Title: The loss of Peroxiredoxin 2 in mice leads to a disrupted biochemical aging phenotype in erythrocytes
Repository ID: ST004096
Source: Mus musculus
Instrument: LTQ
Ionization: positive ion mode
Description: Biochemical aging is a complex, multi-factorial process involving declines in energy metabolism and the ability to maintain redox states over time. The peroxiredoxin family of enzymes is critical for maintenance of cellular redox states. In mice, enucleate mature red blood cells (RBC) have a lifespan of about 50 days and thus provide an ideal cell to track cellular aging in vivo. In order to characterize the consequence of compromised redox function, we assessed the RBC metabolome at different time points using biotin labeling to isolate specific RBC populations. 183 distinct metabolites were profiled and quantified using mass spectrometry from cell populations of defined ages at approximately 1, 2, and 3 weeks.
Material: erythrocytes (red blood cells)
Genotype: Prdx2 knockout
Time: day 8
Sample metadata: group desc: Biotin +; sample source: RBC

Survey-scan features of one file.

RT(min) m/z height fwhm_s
0.71 271.1 1.6e4 5
0.71 247.1 1.1e4 5
0.71 252.2 9.6e3 2
0.71 411.1 7.0e3 2
0.71 346.0 1.4e4 2
0.71 283.1 1.1e4 15
0.71 230.2 1.0e4 2
0.73 138.1 4.4e4 2
0.73 371.0 1.4e4 14
0.74 374.1 4.5e4 3
0.74 454.9 2.4e4 3
0.74 323.2 2.1e4 3
0.74 379.2 1.9e4 4
0.74 272.1 1.1e4 4
0.74 338.1 1.0e4 3
0.74 454.1 9.1e3 3
0.75 373.2 1.6e4 5
0.75 303.1 8.9e3 3
0.76 162.1 5.4e4 2
0.76 231.1 3.3e4 4
0.76 310.1 2.3e4 4
0.77 394.4 3.7e4 11
0.77 255.1 1.3e4 13
0.77 244.2 1.1e4 2
0.78 369.3 4.4e4 7
0.78 190.1 1.3e4 2
0.78 344.9 7.9e3 2
0.79 144.2 2.3e4 2
0.79 232.1 1.2e4 4
0.79 684.2 9.2e3 2
0.81 274.1 6.8e3 6
0.82 246.1 3.6e4 4
0.82 346.0 2.2e4 4
0.83 309.1 6.9e3 2
0.84 175.1 3.1e4 4
0.84 430.9 1.6e4 3
0.84 269.1 2.7e4 2
0.84 292.0 1.4e4 4
0.84 330.1 9.7e3 6
0.84 176.1 9.2e3 4
0.85 308.8 1.4e4 2
0.85 314.1 1.0e4 3
0.86 293.1 1.1e4 6
0.86 315.1 9.1e3 5
0.88 336.1 3.4e4 4
0.88 301.1 7.9e3 3
0.90 306.1 3.4e4 2
0.90 278.2 2.3e4 3
0.91 248.1 2.4e4 2
0.93 276.1 2.3e4 2
0.93 249.1 2.9e4 2
0.94 437.2 1.6e4 2
0.96 487.1 2.2e4 2
0.96 329.8 9.5e3 7
0.96 227.1 1.7e4 3
0.97 146.1 1.2e4 2
0.97 216.3 8.1e3 11
0.98 411.2 6.9e3 10
0.99 219.1 5.2e4 2
0.99 162.1 2.2e4 3
0.99 224.1 1.3e4 3
1.00 484.3 2.8e4 4
1.00 133.1 2.7e4 2
1.00 256.1 1.4e4 3
1.00 218.1 1.3e4 3
1.00 337.0 7.7e3 2
1.02 526.9 1.7e4 10
1.03 130.1 3.9e4 2
1.04 437.1 2.0e4 2
1.05 409.1 1.6e4 2
1.06 487.2 2.8e4 2
1.06 428.0 2.2e4 11
1.08 484.3 1.5e4 2
1.08 563.2 1.5e4 3
1.08 451.1 1.0e4 2
1.08 535.2 8.6e3 2
1.08 355.9 7.7e3 3
1.08 385.4 7.6e3 4
1.09 563.8 2.5e4 2
1.09 230.0 2.3e4 2
1.09 192.1 2.3e4 3
1.09 356.9 1.4e4 2
1.09 447.8 1.2e4 2
1.09 386.0 1.2e4 1
1.09 242.3 1.2e4 2
1.09 229.1 9.9e3 3
1.09 481.8 8.2e3 3
1.09 320.0 7.6e3 2
1.10 158.2 1.7e4 2
1.10 208.1 1.5e4 2
1.10 276.0 1.1e4 3
1.10 297.1 8.4e3 4
1.10 447.0 8.2e3 5
1.10 359.0 7.3e3 2
1.10 279.9 2.8e4 2
1.10 398.9 1.9e4 2
1.10 221.1 1.2e4 4
1.11 324.3 3.2e4 43
1.11 221.9 3.0e4 3
1.11 247.1 2.0e4 1
1.11 252.0 8.5e3 3
1.11 411.3 7.0e3 2
1.12 546.8 1.8e4 3
1.12 382.0 1.5e4 2
1.12 370.3 1.4e4 5
1.12 128.2 1.2e4 3
1.12 519.0 1.0e4 2
1.12 389.0 7.3e3 4
1.12 306.7 6.7e4 2
1.12 403.1 1.1e4 3
1.12 475.8 1.0e4 3
1.12 122.1 7.6e3 3
1.12 661.8 7.0e3 2
1.13 175.1 2.7e4 3
1.13 402.6 1.5e4 3
1.13 607.5 1.4e4 3
1.13 302.9 1.3e4 3
1.13 191.1 1.2e4 5
1.13 547.2 1.2e4 3
1.13 547.8 1.1e4 3
1.13 358.0 9.6e3 2
1.13 302.1 8.1e3 4
1.13 419.1 7.9e3 3
1.14 213.0 2.0e4 3
1.14 365.2 1.1e4 3
1.15 301.1 1.3e4 3
1.15 451.1 1.0e4 1
1.15 375.4 8.2e3 7
1.15 329.0 7.5e3 2
1.16 923.7 2.3e4 1
1.16 364.1 1.5e4 2
1.16 247.2 1.3e4 2
1.16 668.1 1.0e4 2
1.16 712.6 7.2e3 2
1.16 392.0 6.8e3 7
1.17 251.1 2.3e4 2
1.17 290.1 1.3e4 5
1.17 113.2 1.1e4 4
1.17 380.0 8.1e3 2
1.17 392.8 7.7e3 2
1.17 349.0 6.0e4 2
1.17 655.9 2.8e4 1
1.17 292.2 2.0e4 2
1.17 369.3 1.6e4 10
1.17 443.2 8.3e3 2
1.18 330.0 1.4e4 5
1.18 273.1 1.2e4 4
1.18 444.9 1.0e4 4
1.18 527.0 1.2e4 4
1.18 219.1 8.7e3 16
1.18 412.1 8.4e3 3
1.20 223.9 1.8e4 10
1.21 225.1 8.8e3 13
1.21 122.3 7.5e3 7
1.21 234.1 2.3e4 13
1.21 178.0 1.8e4 4
1.22 428.1 1.6e4 7
1.22 209.1 1.4e4 10
1.22 120.2 6.9e3 7
1.23 233.0 7.3e3 7
1.24 350.0 1.0e4 2
1.24 128.2 9.3e3 11
1.24 762.8 8.4e3 2
1.24 685.9 1.2e4 2
1.24 333.2 7.6e3 3
1.25 508.2 2.2e4 2
1.25 101.2 1.2e4 12
1.25 354.1 8.7e3 4
1.25 404.2 7.7e3 4
1.26 209.9 3.3e4 11
1.26 165.1 1.6e4 14
1.26 248.1 1.4e4 2
1.26 212.1 1.2e4 15
1.26 247.1 1.2e4 5
1.26 382.5 1.3e4 3
1.26 193.1 1.1e4 11
1.27 344.1 2.9e4 2
1.27 121.1 2.3e4 3
1.27 214.1 1.1e4 19
1.28 205.1 2.6e4 11
1.28 366.1 2.3e4 2
1.28 160.1 1.1e4 10
1.28 176.1 8.2e3 10
1.28 352.2 7.3e3 3
1.29 340.2 1.2e4 2
1.29 276.1 1.2e4 2
1.29 237.9 8.7e3 2
1.29 242.1 8.0e3 6
1.30 145.1 2.9e4 4
1.30 235.0 1.5e4 3
1.30 206.1 9.0e3 11
1.31 470.1 2.1e4 2
1.31 216.2 1.2e4 11
1.31 313.0 1.1e4 10
1.31 237.1 8.7e3 3
1.31 147.1 5.1e4 3
1.31 274.1 1.4e4 3
1.31 259.2 9.1e3 8
1.32 424.2 2.1e4 2
1.32 131.1 1.7e4 10
1.32 336.1 1.4e4 2
1.32 146.2 1.2e4 11
1.32 285.1 1.1e4 3
1.33 284.1 2.3e4 2
1.33 411.2 8.0e3 9
1.34 198.1 3.8e4 10
1.34 666.0 3.2e4 3
1.34 401.4 3.2e4 2
1.34 292.0 2.7e4 2
1.34 400.2 2.3e4 2
1.34 366.1 1.3e4 2
1.34 334.8 1.1e4 2
1.34 579.9 1.1e4 2
1.34 672.5 1.0e4 3
1.34 414.8 8.7e3 2
1.34 610.1 7.4e3 5
1.34 356.8 7.1e3 2
1.34 374.1 6.9e3 4
1.35 706.0 3.4e4 2
1.35 333.8 2.7e4 1
1.35 355.1 2.4e4 1
1.35 245.9 1.8e4 2
1.35 393.1 1.1e4 2
1.35 444.9 8.1e3 8
1.35 338.1 7.4e3 3
1.35 373.9 6.8e3 2
1.35 320.1 2.5e4 2
1.35 639.6 2.4e4 1
1.35 635.2 1.2e4 2
1.35 703.7 1.0e4 3
1.35 299.0 1.0e4 2
1.35 417.9 1.0e4 2
1.35 547.2 9.3e3 4
1.35 429.1 8.8e3 3
1.35 409.2 7.2e3 2
1.35 406.2 7.1e3 3
1.36 182.1 6.1e4 2
1.36 544.2 2.1e4 1
1.36 717.3 1.2e4 3
1.36 402.5 8.0e3 2
1.37 223.1 2.5e4 9
1.37 200.1 1.3e4 20
1.37 367.3 8.4e3 3
1.37 383.3 7.7e3 4
1.37 288.1 7.6e3 2
1.37 209.2 1.3e4 8
1.37 177.1 1.1e4 9
1.37 193.2 9.3e3 9
1.37 212.0 8.7e3 8
1.39 380.1 3.4e4 2
1.39 262.1 2.2e4 2
1.39 233.2 1.4e4 8
1.39 329.2 1.4e4 3
1.39 222.0 1.0e4 9
1.39 775.3 7.1e3 1
1.40 388.2 1.9e4 2
1.40 226.1 1.9e4 2
1.40 238.1 1.8e4 2
1.40 190.1 9.4e3 20
1.41 328.1 2.1e4 4
1.42 232.0 1.2e4 8
1.43 218.1 6.2e4 2
1.43 362.1 1.7e4 2
1.43 366.1 1.3e4 2
1.43 351.1 7.1e3 2
1.43 322.1 4.1e4 1
1.43 165.0 1.8e4 8
1.43 176.1 1.3e4 8
1.43 208.1 1.2e4 15
1.44 144.1 7.9e3 9
1.45 365.2 7.0e3 5
1.47 166.1 3.9e4 21
1.47 134.2 8.2e3 8
1.47 411.2 7.9e3 7
1.47 121.1 3.4e4 8
1.47 189.1 1.3e4 19
1.47 162.1 1.1e4 8
1.48 197.0 2.0e4 9
1.48 260.0 7.2e3 8
1.50 529.0 3.0e4 3
1.50 589.8 2.1e4 3
1.50 322.0 1.2e4 3
1.50 447.0 1.2e4 3
1.50 441.4 1.0e4 2
1.50 371.0 9.8e3 7
1.50 524.9 9.3e3 2
1.50 302.9 8.7e3 3
1.50 305.0 7.4e3 3
1.50 464.0 6.8e3 2
1.51 157.1 3.8e4 3
1.51 267.1 2.8e4 2
1.51 241.1 2.4e4 17
1.51 283.0 1.5e4 3
1.51 412.9 1.4e4 2
1.51 536.0 1.2e4 4
1.51 314.1 1.1e4 3
1.51 528.2 8.3e3 4
1.51 368.1 8.0e3 2
1.51 245.1 7.8e3 27
1.51 598.8 7.3e3 4
1.52 268.2 6.3e4 3
1.52 285.0 1.6e4 3
1.52 351.1 1.4e4 2
1.52 315.2 1.2e4 3
1.52 402.8 7.9e3 3
1.52 412.2 6.8e3 4
1.52 402.5 7.2e3 5
1.53 262.2 2.0e4 2
1.54 147.2 3.7e4 162
1.54 127.2 1.7e4 20
1.55 380.1 4.5e4 4
1.55 378.1 8.4e3 4
1.55 266.1 7.6e3 3
1.55 444.2 7.5e3 2
1.55 265.2 7.1e3 2
1.56 669.2 2.2e4 2
1.56 335.2 7.6e3 2
1.57 487.7 1.1e4 3
1.58 122.2 8.8e3 9
1.61 204.1 2.4e4 19
1.61 226.1 2.3e4 2
1.61 329.2 7.7e3 5
1.62 115.2 1.4e4 20
1.62 221.0 9.1e3 18
1.64 323.2 2.6e4 2
1.64 645.1 1.8e4 2
1.64 302.1 7.6e3 2
1.65 187.1 5.2e4 2
1.66 352.1 1.1e4 2
1.66 350.1 7.2e3 2
1.68 101.2 1.3e4 41
1.69 166.1 4.1e4 20
1.70 246.0 7.5e3 19
1.70 134.2 1.9e4 23
1.70 117.1 1.6e4 12
1.71 461.1 1.0e4 3
1.72 218.1 1.2e4 20
1.73 240.1 1.8e4 2
1.73 190.1 1.1e4 19
1.73 158.2 1.0e4 29
1.73 422.2 1.3e4 2
1.73 144.1 1.1e4 20
1.74 367.1 8.0e3 2
1.75 491.1 1.7e4 2
1.75 121.1 3.6e4 19
1.77 253.1 6.8e3 13
1.78 202.0 2.2e4 21
1.79 568.1 7.7e3 1
1.79 191.1 2.2e4 2
1.79 125.2 9.6e3 41
1.79 329.0 6.8e3 4
1.80 201.0 2.2e4 19
1.82 278.4 1.5e4 9
1.82 325.3 8.4e3 30
1.82 236.1 7.4e3 8
1.82 200.1 1.4e4 19
1.83 198.0 2.7e4 20
1.83 194.1 1.7e4 29
1.83 193.2 9.2e3 20
1.84 302.2 2.7e4 2
1.84 303.2 1.1e4 2
1.84 518.9 7.6e3 2
1.85 567.9 4.8e4 2
1.85 279.9 2.3e4 2
1.85 216.2 2.3e4 21
1.85 345.4 1.4e4 4
1.85 746.1 1.4e4 2
1.85 244.1 1.0e4 25
1.85 276.0 9.8e3 2
1.85 264.1 8.8e3 5
1.85 449.1 8.7e3 2
1.86 308.1 1.9e4 2
1.86 287.2 1.6e4 1
1.86 321.9 1.6e4 2
1.86 305.0 1.5e4 2
1.86 344.9 1.4e4 2
1.86 368.3 1.4e4 2
1.86 446.0 1.2e4 2
1.86 354.0 1.1e4 3
1.86 266.1 1.0e4 2
1.86 319.0 8.5e3 3
1.86 343.1 8.5e3 3
1.86 316.1 8.3e3 3
1.86 318.2 7.3e3 2
1.86 352.1 7.0e3 3
1.86 306.0 7.0e3 2
1.86 531.2 5.2e4 3
1.86 234.0 4.3e4 39
1.86 330.1 3.3e4 2
1.86 389.9 1.3e4 1
1.87 367.1 9.6e3 1
1.87 336.2 9.5e3 2
1.87 412.1 7.6e3 2
1.88 432.2 1.3e4 2
1.88 329.3 7.3e3 3
1.88 475.1 8.5e3 2
1.90 100.1 4.8e4 3
1.90 394.4 2.1e4 6
1.90 380.2 1.1e4 2
1.91 225.1 2.5e4 3
